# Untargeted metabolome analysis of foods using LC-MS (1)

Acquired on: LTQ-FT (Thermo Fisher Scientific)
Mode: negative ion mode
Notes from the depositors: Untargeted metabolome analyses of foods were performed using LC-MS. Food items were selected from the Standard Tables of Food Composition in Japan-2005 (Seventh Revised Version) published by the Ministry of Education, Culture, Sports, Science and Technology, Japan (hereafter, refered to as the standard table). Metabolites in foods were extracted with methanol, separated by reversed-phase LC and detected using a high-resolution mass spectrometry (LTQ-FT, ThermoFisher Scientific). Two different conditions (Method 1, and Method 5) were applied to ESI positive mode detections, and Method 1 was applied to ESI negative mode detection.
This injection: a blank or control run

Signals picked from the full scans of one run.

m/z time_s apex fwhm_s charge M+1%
613.838 3624 1.1e3 35 - -
552.423 3628 1.3e3 45 - -
613.802 3631 1.9e3 48 - -
502.199 3631 6.7e2 42 - -
368.283 3631 5.4e2 72 - -
552.439 3635 8.9e2 38 - -
424.958 3635 6.9e2 38 - -
275.168 3638 8.6e2 305 - -
920.719 3638 6.8e2 14 - -
311.168 3638 6.2e2 38 - -
613.789 3642 1.1e3 17 - -
394.585 3642 5.2e2 21 - -
552.429 3645 1.2e3 68 - -
552.449 3652 1.1e3 21 - -
920.734 3652 7.1e2 28 - -
789.173 3659 1.4e3 100 - -
460.357 3659 7.0e2 62 - -
690.523 3662 1.9e3 21 - -
552.422 3662 1.2e3 21 - -
394.587 3662 9.7e2 21 - -
552.412 3666 9.9e2 27 - -
552.401 3666 6.4e2 20 - -
690.511 3669 1.7e3 17 - -
421.226 3673 6.5e2 146 - -
367.195 3673 5.8e2 151 - -
552.438 3676 1.4e3 20 - -
502.218 3676 6.5e2 20 - -
613.826 3683 1.1e3 27 - -
421.263 3683 7.1e2 144 - -
424.954 3686 1.1e3 20 - -
394.600 3686 9.7e2 24 - -
1104.844 3686 8.2e2 24 - -
319.195 3686 7.6e2 81 - -
789.182 3689 1.3e3 41 - -
1381.041 3689 1.1e3 27 - -
502.210 3693 5.7e2 44 - -
357.247 3700 9.0e2 67 - -
479.853 3700 7.3e2 665 - -
613.787 3703 1.9e3 47 - -
424.935 3703 1.0e3 30 - -
460.343 3703 6.9e2 54 - -
789.150 3706 1.5e3 40 - -
460.337 3710 5.6e2 40 - -
1381.002 3713 1.0e3 33 - -
690.546 3713 5.8e2 13 - -
1380.980 3716 9.7e2 27 - -
519.589 3716 6.6e2 587 - -
552.421 3720 1.3e3 40 - -
920.687 3720 8.3e2 37 - -
1110.090 3720 5.8e2 81 - -
613.773 3723 1.5e3 13 - -
789.131 3723 1.0e3 16 - -
394.571 3723 8.1e2 37 - -
424.923 3723 7.0e2 16 - -
502.179 3723 5.2e2 37 - -
424.940 3726 1.2e3 44 - -
317.197 3726 5.4e2 132 - -
433.012 3730 5.9e2 20 - -
243.142 3733 1.2e3 37 - -
394.578 3733 9.6e2 43 - -
424.930 3733 9.2e2 23 - -
317.215 3733 6.3e2 20 - -
690.489 3736 1.2e3 17 - -
552.398 3736 9.8e2 27 - -
394.595 3740 1.0e3 30 - -
424.948 3740 1.0e3 30 - -
275.168 3746 1.4e3 94 - -
394.586 3746 1.1e3 13 - -
242.175 3750 1.4e3 13 - -
319.195 3760 1.7e3 40 - -
516.976 3760 1.5e3 819 - -
552.439 3760 1.4e3 27 - -
424.955 3760 1.1e3 24 - -
460.367 3760 9.0e2 23 - -
502.218 3760 8.3e2 17 - -
559.454 3760 8.0e2 1330 - -
331.194 3760 7.1e2 23 - -
613.804 3763 1.7e3 37 - -
552.426 3763 1.3e3 54 - -
317.197 3767 6.1e2 72 - -
613.780 3770 1.6e3 31 - -
423.224 3770 6.9e2 129 - -
394.575 3770 6.2e2 31 - -
690.511 3773 1.3e3 14 - -
394.584 3773 8.5e2 17 - -
424.935 3773 8.5e2 21 - -
552.414 3773 8.1e2 17 - -
403.252 3773 5.6e2 94 - -
690.527 3777 1.9e3 34 - -
424.943 3777 1.1e3 27 - -
502.205 3777 5.7e2 27 - -
325.184 3784 7.7e2 173 - -
421.263 3787 8.7e2 156 - -
406.903 3794 8.6e2 41 - -
373.242 3794 8.0e2 190 - -
460.371 3794 6.1e2 31 - -
613.823 3797 1.6e3 34 - -
613.836 3797 1.5e3 34 - -
552.443 3797 9.8e2 28 - -
1381.075 3797 9.7e2 17 - -
424.958 3797 7.8e2 31 - -
502.233 3797 6.2e2 31 - -
317.179 3801 1.6e3 38 - -
405.268 3804 5.8e2 31 - -
327.217 3804 5.2e2 75 - -
431.229 3808 6.6e2 31 - -
406.902 3811 1.0e3 222 - -
690.514 3814 1.6e3 24 - -
613.794 3814 1.6e3 10 - -
789.160 3814 1.3e3 27 - -
394.582 3814 8.2e2 65 - -
289.184 3818 9.5e2 149 - -
385.205 3821 8.7e2 547 - -
339.236 3821 6.3e2 27 - -
552.429 3825 1.3e3 51 - -
424.948 3825 1.1e3 17 - -
518.466 3825 9.2e2 1333 - -
920.707 3825 8.1e2 88 - -
460.364 3825 7.6e2 34 - -
484.222 3825 5.7e2 173 - -
359.262 3825 5.3e2 34 - -
789.180 3828 1.4e3 85 - -
367.195 3828 6.9e2 85 - -
552.420 3831 1.2e3 48 - -
424.941 3831 1.0e3 21 - -
690.538 3835 2.0e3 27 - -
325.184 3838 8.2e2 71 - -
339.236 3838 5.5e2 24 - -
394.595 3842 1.0e3 37 - -
502.206 3842 7.6e2 54 - -
373.242 3842 6.3e2 37 - -
482.427 3845 5.6e2 31 - -
394.589 3848 8.6e2 20 - -
789.201 3852 1.3e3 17 - -
424.959 3852 9.9e2 14 - -
502.223 3852 6.6e2 24 - -
1104.841 3859 8.9e2 123 - -
613.783 3862 1.1e3 24 - -
690.502 3862 1.1e3 27 - -
690.520 3862 9.6e2 30 - -
1366.983 3862 5.8e2 17 - -
552.431 3869 1.1e3 44 - -
424.950 3869 9.0e2 99 - -
789.161 3869 6.5e2 34 - -
502.211 3869 6.0e2 47 - -
387.221 3869 5.9e2 126 - -
690.550 3872 1.5e3 20 - -
394.605 3875 8.6e2 68 - -
552.435 3879 1.1e3 14 - -
613.802 3879 9.5e2 51 - -
749.429 3879 5.2e2 282 - -
613.812 3882 1.8e3 44 - -
357.247 3882 1.3e3 92 - -
403.216 3882 9.9e2 384 - -
424.945 3882 6.4e2 20 - -
550.141 3882 6.0e2 121 - -
394.589 3886 6.6e2 34 - -
394.594 3889 8.8e2 61 - -
552.411 3889 8.4e2 21 - -
317.215 3892 9.5e2 170 - -
424.959 3896 9.0e2 58 - -
339.236 3896 7.1e2 78 - -
690.554 3899 1.7e3 41 - -
789.201 3899 1.3e3 41 - -
325.184 3899 1.1e3 55 - -
920.731 3899 8.2e2 41 - -
690.540 3906 1.7e3 27 - -
1110.114 3906 6.2e2 38 - -
424.965 3910 1.0e3 34 - -
502.233 3910 8.5e2 74 - -
394.612 3913 8.6e2 41 - -
333.210 3913 7.2e2 57 - -
375.257 3913 6.3e2 54 - -
690.567 3917 1.9e3 60 - -
389.236 3920 1.1e3 213 - -
394.617 3920 8.8e2 47 - -
613.860 3920 7.0e2 17 - -
552.473 3920 6.1e2 14 - -
419.247 3920 5.7e2 260 - -
613.824 3923 1.6e3 27 - -
613.815 3923 7.9e2 17 - -
789.215 3930 1.4e3 63 - -
357.247 3930 1.2e3 44 1 29
1381.107 3930 1.1e3 37 - -
1348.939 3937 9.2e2 17 - -
1104.894 3937 8.7e2 50 - -
460.384 3937 8.1e2 40 - -
613.870 3940 6.0e2 33 - -
789.234 3943 1.6e3 17 - -
552.467 3943 1.5e3 17 - -
424.977 3943 1.2e3 30 - -
502.246 3943 7.8e2 13 - -
613.827 3950 1.9e3 43 - -
502.224 3950 8.0e2 13 - -
552.438 3953 1.3e3 23 - -
1381.064 3953 1.2e3 36 - -
394.600 3953 7.7e2 27 - -
460.365 3953 6.4e2 13 - -
387.221 3953 6.1e2 84 - -
483.075 3957 9.6e2 172 - -
